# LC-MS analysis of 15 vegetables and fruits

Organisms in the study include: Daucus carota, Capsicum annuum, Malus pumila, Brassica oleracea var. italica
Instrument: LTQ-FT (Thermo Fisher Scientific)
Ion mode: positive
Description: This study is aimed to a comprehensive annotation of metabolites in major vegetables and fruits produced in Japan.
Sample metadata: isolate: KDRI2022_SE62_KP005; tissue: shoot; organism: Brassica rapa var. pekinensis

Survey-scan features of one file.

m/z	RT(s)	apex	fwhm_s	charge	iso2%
518.259	2599	1.9e4	14	-	-
387.128	2599	8.7e3	41	-	-
261.126	2599	8.6e3	23	-	-
959.685	2599	8.2e3	36	-	-
670.709	2599	6.8e3	40	-	-
651.407	2602	5.3e4	14	1	-
387.201	2602	3.5e4	34	-	-
315.086	2602	2.0e4	19	-	-
511.155	2602	1.6e4	19	-	-
962.237	2602	9.6e3	120	-	-
979.260	2602	9.4e3	15	-	-
467.159	2605	4.7e4	19	1	-
538.228	2605	2.3e4	19	-	-
333.108	2605	1.9e4	14	-	-
613.689	2605	5.2e3	20	-	-
339.134	2608	2.7e4	20	-	-
531.171	2608	2.4e4	20	-	-
949.252	2608	9.9e3	16	-	-
490.300	2608	8.5e3	45	-	-
488.248	2608	7.4e3	20	-	-
513.181	2608	5.8e3	31	-	-
540.243	2613	6.0e4	20	1	-
338.123	2613	4.9e4	20	-	-
788.487	2613	3.9e4	20	2	-
788.237	2613	2.7e4	17	2	-
355.149	2613	2.4e4	20	-	-
469.182	2613	1.6e4	17	-	-
509.165	2613	1.1e4	16	-	-
383.181	2613	1.1e4	17	-	-
219.101	2613	9.7e3	17	-	-
443.167	2618	2.8e4	37	-	-
427.193	2618	2.4e4	23	-	-
422.237	2618	2.3e4	43	-	-
450.268	2618	2.1e4	34	-	-
405.210	2618	1.0e4	23	-	-
604.223	2622	2.6e4	17	-	-
615.299	2622	1.0e4	17	-	-
350.216	2622	8.3e3	22	-	-
463.195	2625	5.7e4	13	-	-
642.275	2625	3.6e4	17	-	-
647.231	2625	3.1e4	17	1	-
663.205	2625	2.3e4	17	-	-
477.174	2625	2.0e4	17	-	-
249.072	2625	1.2e4	13	-	-
668.220	2625	1.2e4	28	-	-
656.253	2628	1.3e4	26	-	-
487.255	2631	6.0e4	13	-	-
652.411	2631	1.5e4	13	-	-
437.191	2631	1.1e4	13	-	-
532.105	2631	6.5e3	22	-	-
526.189	2635	3.6e4	13	-	-
347.112	2638	3.3e4	18	1	-
431.154	2638	2.1e4	16	-	-
466.191	2638	2.1e4	16	-	-
334.139	2638	1.0e4	18	-	-
358.271	2638	6.5e3	19	-	-
846.069	2638	6.1e3	54	-	-
509.163	2638	5.3e3	12	-	-
317.102	2638	5.3e3	13	-	-
817.218	2641	5.7e4	19	1	15
449.165	2641	3.5e4	16	1	-
742.253	2641	3.4e4	15	1	-
454.188	2641	1.9e4	12	-	-
563.174	2641	1.9e4	15	-	-
387.128	2641	7.2e3	12	-	-
791.990	2643	2.0e4	15	2	-
792.242	2643	1.9e4	15	-	-
570.253	2643	1.9e4	12	-	-
840.124	2643	1.7e4	12	-	-
342.202	2643	1.2e4	20	-	-
791.741	2643	1.1e4	12	-	-
387.259	2643	9.6e3	23	-	-
591.182	2643	9.1e3	12	-	-
401.120	2643	7.8e3	25	-	-
388.203	2643	6.5e3	30	-	-
469.124	2646	2.0e4	17	-	-
374.144	2646	1.7e4	20	-	-
839.919	2646	1.7e4	20	-	-
839.718	2646	1.2e4	14	-	-
354.175	2646	1.1e4	17	-	-
395.075	2646	6.1e3	20	-	-
385.146	2646	5.6e3	22	-	-
708.427	2650	2.9e4	17	-	-
282.097	2650	1.4e4	22	-	-
380.191	2650	1.2e4	32	-	-
748.641	2650	1.1e4	24	-	-
959.676	2650	6.8e3	43	-	-
1120.616	2650	5.7e3	24	-	-
779.179	2655	3.5e4	16	-	-
492.154	2655	1.2e4	19	-	-
967.410	2655	8.4e3	77	-	-
405.169	2655	5.5e3	16	-	-
611.604	2655	4.6e3	43	-	-
343.117	2658	3.6e4	19	-	-
650.293	2658	9.1e3	69	-	-
847.314	2662	1.0e4	26	-	-
573.135	2662	7.8e3	15	-	-
518.260	2662	7.0e3	33	-	-
487.143	2666	2.9e4	15	-	-
619.187	2666	2.1e4	15	-	-
